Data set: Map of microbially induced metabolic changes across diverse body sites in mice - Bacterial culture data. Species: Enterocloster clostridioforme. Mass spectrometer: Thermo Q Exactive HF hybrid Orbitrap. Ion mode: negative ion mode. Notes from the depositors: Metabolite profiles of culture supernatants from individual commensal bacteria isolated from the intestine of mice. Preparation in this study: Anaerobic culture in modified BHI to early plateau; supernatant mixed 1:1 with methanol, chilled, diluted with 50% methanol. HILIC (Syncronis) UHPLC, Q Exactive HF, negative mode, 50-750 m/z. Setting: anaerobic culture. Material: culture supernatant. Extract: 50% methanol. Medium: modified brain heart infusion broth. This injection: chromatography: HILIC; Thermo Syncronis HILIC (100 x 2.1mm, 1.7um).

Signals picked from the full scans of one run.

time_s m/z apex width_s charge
42 192.066 9.4e3 4 -
42 120.056 9.1e3 3 -
42 304.803 9.1e3 7 -
43 109.999 8.8e4 4 -
43 107.956 7.0e4 5 -
43 329.232 6.4e4 4 1
43 100.952 4.7e4 4 1
43 155.865 4.6e4 4 -
43 253.793 4.4e4 4 -
43 139.001 3.0e4 4 -
43 141.020 2.9e4 3 -
43 255.790 2.9e4 4 -
43 146.927 2.5e4 8 -
43 353.717 2.4e4 4 -
43 280.951 2.0e4 4 -
43 144.955 1.9e4 7 -
43 269.787 1.8e4 4 -
43 119.907 1.5e4 3 -
43 257.818 1.4e4 3 -
43 126.928 1.3e4 3 -
43 255.821 1.3e4 3 -
43 144.890 1.0e4 7 -
43 271.784 1.0e4 4 -
44 194.905 6.8e4 4 -
44 245.848 5.6e4 4 1
44 273.901 4.9e4 4 -
44 202.856 4.3e4 5 -
44 232.824 4.2e4 4 -
44 100.914 3.9e4 3 -
44 334.744 3.5e4 3 -
44 193.929 3.0e4 4 -
44 115.897 2.7e4 8 -
44 242.853 2.4e4 4 -
44 307.879 2.2e4 4 -
44 243.065 2.0e4 3 -
44 300.783 1.9e4 4 1
44 219.832 1.8e4 7 -
44 141.923 1.7e4 5 -
44 218.824 1.4e4 4 -
44 290.852 1.0e4 5 -
44 220.813 1.0e4 6 -
44 254.793 9.6e3 4 -
44 263.821 9.4e3 6 -
44 94.004 7.9e4 4 -
44 61.988 7.4e4 3 -
44 269.044 5.0e4 5 1
44 232.931 4.9e4 8 1
44 205.914 2.9e4 3 -
44 176.874 2.5e4 4 -
44 400.700 2.1e4 5 -
44 229.936 2.1e4 8 -
44 230.868 1.9e4 8 -
44 180.890 1.6e4 4 -
44 218.816 1.3e4 4 -
44 331.855 1.2e4 6 -
44 186.923 1.1e4 2 -
44 135.019 9.7e3 3 -
44 291.784 9.7e3 3 -
44 158.900 9.4e3 5 -
45 118.926 4.8e4 8 -
45 416.702 3.1e4 5 -
45 140.931 2.0e4 4 -
45 328.777 1.5e4 5 1
45 249.807 1.5e4 3 -
45 390.868 1.1e4 8 -
45 183.929 9.8e3 4 -
45 516.627 9.4e3 4 1
46 226.829 4.9e4 5 -
46 399.700 4.4e4 5 -
46 417.702 1.8e4 5 1
46 253.911 1.3e4 4 -
46 397.705 1.1e4 5 1
46 399.842 9.6e3 5 -
47 316.777 6.3e4 5 1
47 284.840 1.5e4 5 -
47 116.951 1.2e4 8 -
47 176.046 1.1e4 6 -
47 257.855 1.1e4 6 -
47 256.845 1.1e4 5 -
47 231.088 1.0e4 6 -
47 314.783 1.0e4 5 -
47 183.897 7.7e4 4 -
47 154.980 6.6e4 4 -
47 275.832 6.5e4 5 -
47 217.853 4.2e4 6 -
47 185.895 3.1e4 4 -
47 137.904 2.9e4 4 -
47 277.830 2.7e4 5 -
47 299.775 2.4e4 6 -
47 206.903 2.1e4 5 -
47 252.878 2.0e4 3 -
47 185.894 1.9e4 4 -
47 344.813 1.9e4 3 -
47 214.858 1.6e4 6 -
47 235.895 1.2e4 5 -
47 139.903 1.1e4 4 -
47 234.927 1.1e4 4 -
47 208.901 1.0e4 3 -
47 118.932 9.8e3 9 -
47 346.811 9.4e3 3 -
47 187.892 9.1e3 5 -
48 294.830 2.1e4 9 1
48 93.009 2.0e4 5 -
48 231.032 1.8e4 4 -
48 161.913 1.8e4 4 -
48 57.975 1.7e4 6 -
48 275.884 1.5e4 3 -
48 277.020 9.9e3 3 -
48 121.029 9.2e3 5 -
49 224.802 9.1e4 5 -
49 61.988 8.3e4 5 -
49 178.880 7.5e4 4 1
49 108.935 7.4e4 5 -
49 157.872 6.0e4 5 -
49 318.736 6.0e4 12 -
49 249.807 5.7e4 4 -
49 138.019 4.9e4 2 -
49 157.870 4.7e4 5 -
49 199.850 4.5e4 13 -
49 121.913 4.0e4 2 -
49 226.801 3.2e4 4 -
49 151.947 3.2e4 4 -
49 110.933 3.0e4 5 -
49 215.001 2.9e4 3 -
49 190.842 2.6e4 2 -
49 234.831 2.4e4 3 -
49 152.925 2.0e4 4 -
49 226.799 1.8e4 5 -
49 253.016 1.2e4 3 -
49 228.798 1.2e4 5 -
49 98.906 1.2e4 3 -
49 159.886 1.1e4 3 -
49 64.945 1.0e4 5 -
49 180.865 1.0e4 3 -
50 217.016 7.2e4 2 -
50 215.845 1.6e4 3 -
50 293.174 1.3e4 2 -
50 109.040 1.0e4 5 -
50 131.071 8.2e4 3 -
50 125.035 7.1e4 5 1
50 100.926 6.3e4 7 -
50 189.920 5.1e4 4 -
50 127.039 4.3e4 2 -
50 299.160 3.3e4 2 -
50 187.097 2.9e4 3 -
50 97.931 2.7e4 12 -
50 145.931 2.4e4 9 -
50 189.040 1.8e4 2 -
50 115.897 1.8e4 9 -
50 83.930 1.7e4 8 -
50 101.924 1.5e4 9 -
50 106.041 1.2e4 4 -
50 178.050 1.1e4 4 -
51 83.025 6.6e4 4 -
51 138.055 6.2e4 3 -
51 117.055 4.4e4 4 -
51 101.941 3.3e4 8 -
51 171.011 3.1e4 2 -
51 124.040 1.7e4 4 -
51 118.924 1.7e4 11 -
51 153.055 1.6e4 5 -
51 235.925 1.2e4 11 -
51 329.809 1.1e4 9 -
52 145.050 9.0e4 5 1
52 125.024 4.7e4 3 -
52 313.835 4.7e4 11 1
52 329.232 4.5e4 9 1
52 162.055 2.2e4 7 -
52 143.034 1.4e4 9 -
52 173.081 1.4e4 5 -
52 99.045 1.0e4 3 -
53 235.819 3.9e4 5 -
53 146.927 1.9e4 5 -
53 310.840 1.8e4 11 1
53 237.816 1.3e4 5 -
53 269.787 1.2e4 10 1
53 218.824 1.0e4 5 -
53 334.744 1.0e4 4 -
53 140.035 5.4e4 7 1
53 110.035 1.9e4 10 -
53 184.061 1.8e4 7 -
53 454.983 1.2e4 5 -
53 228.853 1.1e4 7 -
54 110.024 4.1e4 5 -
54 214.086 2.4e4 4 -
54 289.972 1.3e4 5 -
54 153.030 1.1e4 4 -
54 144.890 9.3e3 7 -
55 109.029 7.7e4 3 -
55 323.097 2.9e4 3 -
55 187.097 2.8e4 4 -
55 345.079 2.7e4 2 -
55 153.019 2.4e4 3 -
55 245.006 2.2e4 3 -
55 305.967 2.2e4 4 -
55 321.885 2.1e4 3 -
55 323.882 1.9e4 3 -
55 219.003 1.6e4 3 -
55 328.957 1.5e4 4 -
55 87.008 1.3e4 14 -
55 261.970 1.3e4 3 -
55 261.977 1.2e4 4 -
55 428.881 1.0e4 2 -
55 297.019 1.0e4 4 -
56 156.102 8.2e4 4 -
56 100.926 5.3e4 3 1
56 84.009 3.3e4 12 -
56 157.967 2.5e4 4 -
56 150.889 1.2e4 11 -
56 159.065 1.1e4 4 -
56 300.016 9.9e3 3 -
56 183.933 8.8e4 9 -
56 190.928 8.0e4 11 -
56 128.035 7.3e4 7 -
56 171.027 5.9e4 4 -
56 128.959 3.9e4 10 -
56 309.144 2.5e4 5 1
56 283.074 1.5e4 3 -
56 139.944 1.5e4 9 -
56 246.846 1.4e4 8 -
56 203.964 1.3e4 4 -
56 212.910 1.1e4 12 -
56 268.079 1.1e4 3 -
56 244.849 9.7e3 8 -
56 142.050 9.5e3 7 -
56 84.990 9.5e3 4 -
57 131.034 8.0e4 4 -
57 146.938 6.4e4 11 -
57 197.045 2.1e4 6 -
57 193.815 2.0e4 7 -
57 119.050 1.8e4 5 -
57 172.079 1.8e4 4 -
57 115.943 1.7e4 25 -
57 318.206 1.2e4 4 -
57 128.928 1.1e4 11 -
57 85.029 9.9e3 6 -
58 185.962 5.0e4 5 -
58 233.048 4.8e4 4 1
58 201.801 4.0e4 9 -
58 100.914 3.2e4 8 -
58 297.732 2.9e4 9 -
58 137.035 2.6e4 13 -
58 295.735 2.5e4 10 1
58 299.729 1.5e4 6 -
58 213.888 9.9e3 10 -
59 153.868 6.9e4 6 -
59 236.816 5.3e4 11 -
59 155.865 4.3e4 6 -
59 253.793 3.1e4 5 -
59 115.897 2.5e4 11 -
59 110.998 2.4e4 3 -
59 255.790 2.2e4 5 -
59 201.957 2.2e4 7 -
59 182.988 1.9e4 5 -
59 144.890 1.5e4 9 -
59 255.821 1.4e4 11 -
59 243.899 1.4e4 4 -
59 257.818 1.2e4 13 -
59 155.011 1.0e4 6 -
59 160.841 1.0e4 10 -
59 245.896 9.3e3 4 -
59 194.905 2.5e4 10 -
59 100.926 2.3e4 5 -
59 330.103 1.9e4 14 1
59 232.824 1.9e4 6 -
59 119.034 1.6e4 6 -
60 207.050 2.9e4 8 1
60 124.040 2.2e4 6 -
61 100.952 3.3e4 9 -
61 111.041 2.8e4 10 -
61 146.927 2.3e4 10 -
61 144.955 1.3e4 9 -
61 157.870 1.0e4 4 -
62 186.954 2.9e4 3 -
62 157.871 1.2e4 13 -
62 227.128 1.1e4 16 -
62 209.066 1.0e4 7 -
62 134.864 6.5e4 13 -
62 203.001 5.0e4 7 1
62 61.988 4.7e4 10 -
62 169.834 3.7e4 10 -
62 157.930 2.4e4 8 -
62 142.087 2.2e4 4 -
62 288.873 1.9e4 5 1
62 111.041 1.5e4 7 -
62 169.952 1.1e4 9 -
62 152.961 9.4e3 6 -
62 172.985 9.3e3 8 -
63 167.836 9.1e4 10 -
63 169.833 8.8e4 10 -
63 189.949 7.5e4 7 1
63 143.951 5.9e4 7 -
63 243.967 5.2e4 6 -
63 134.865 4.7e4 11 -
63 118.004 4.6e4 4 -
63 155.873 4.3e4 12 -
63 136.862 3.0e4 13 -
63 201.037 2.7e4 7 -
63 172.946 2.6e4 10 1
63 100.915 2.5e4 5 -
63 356.861 2.4e4 9 1
63 93.009 1.2e4 10 -
63 173.828 1.2e4 8 -
63 118.926 1.1e4 18 -
64 157.872 1.7e4 8 -
65 359.032 1.8e4 7 -
65 100.926 1.5e4 3 -
65 281.138 1.4e4 14 1
67 94.004 6.8e4 9 -
67 142.087 3.3e4 10 1
67 112.017 3.2e4 12 -
67 84.009 2.7e4 5 -
67 100.926 2.4e4 6 -
67 115.897 2.2e4 8 -
67 189.040 1.4e4 18 -
67 210.944 9.4e3 13 -
68 100.914 2.6e4 3 -
68 186.113 1.9e4 10 -
68 146.927 1.7e4 5 -
68 179.055 1.7e4 9 -
68 290.175 1.3e4 8 1
68 90.009 5.9e4 5 -
68 428.184 2.6e4 14 1
68 111.041 2.5e4 5 -
68 151.947 1.6e4 18 -
68 179.007 1.2e4 7 -
69 110.998 1.9e4 5 -
69 115.897 1.8e4 16 -
70 87.045 1.8e4 13 -
71 102.985 3.5e4 4 -
71 137.024 2.9e4 8 -
71 228.123 9.3e3 7 -
73 207.050 2.1e4 16 1
73 84.009 2.1e4 5 -
73 143.034 2.1e4 8 -
73 257.077 1.4e4 14 -
73 189.920 9.6e3 39 -
74 100.926 2.2e4 11 -
74 131.034 5.5e4 12 -
75 161.045 3.2e4 14 -
75 269.044 2.7e4 7 1
75 180.066 9.4e3 9 -
76 255.790 1.1e4 22 -
77 313.835 4.5e4 38 -
77 262.144 2.7e4 9 1
77 146.927 2.0e4 7 -
78 111.008 1.4e4 5 -
78 212.038 1.2e4 8 -
78 210.933 9.9e3 4 -
78 144.996 9.8e3 7 -
80 111.045 1.2e4 8 -
80 244.920 9.9e3 8 -
80 143.017 9.1e3 9 -
80 186.022 5.4e4 6 1
80 108.045 1.1e4 7 -
81 142.032 5.0e4 7 1
82 146.927 1.8e4 13 -
82 325.164 1.2e4 12 1
83 173.925 5.0e4 37 -
83 328.808 4.8e4 36 1
83 310.840 2.1e4 39 -
83 100.926 1.7e4 4 -
83 163.897 1.5e4 24 -
83 141.019 1.1e4 24 -
83 212.092 1.0e4 17 -
83 129.055 1.0e4 17 -
85 84.009 3.1e4 11 -
85 125.060 1.0e4 8 -
86 244.847 5.6e4 67 -
86 344.123 2.9e4 8 -
86 215.053 9.5e3 6 -
86 218.085 1.9e4 8 1
86 212.936 1.5e4 31 -
86 127.039 1.2e4 8 -
86 295.735 9.7e3 37 -
87 114.056 2.4e4 4 -
88 158.045 5.2e4 7 1
88 314.833 1.1e4 39 -
88 184.006 1.0e4 5 -
89 84.009 4.1e4 4 -
89 100.926 1.6e4 8 -
89 305.113 1.0e4 17 1
89 83.025 5.2e4 42 -
89 154.050 3.8e4 11 1
89 218.048 2.8e4 9 1
89 130.050 1.4e4 17 -
89 245.848 1.2e4 45 -
90 93.009 1.0e4 12 -
91 234.112 3.1e4 11 1
92 259.107 3.0e4 14 1
92 139.944 2.2e4 19 -
92 238.107 2.0e4 17 -
93 253.049 5.7e4 8 1
93 84.009 4.6e4 4 -
93 306.093 3.6e4 24 -
93 241.107 1.7e4 20 1
94 221.044 1.2e4 10 -
95 333.109 3.1e4 30 1
95 115.897 1.7e4 36 -
96 117.928 2.1e4 11 -
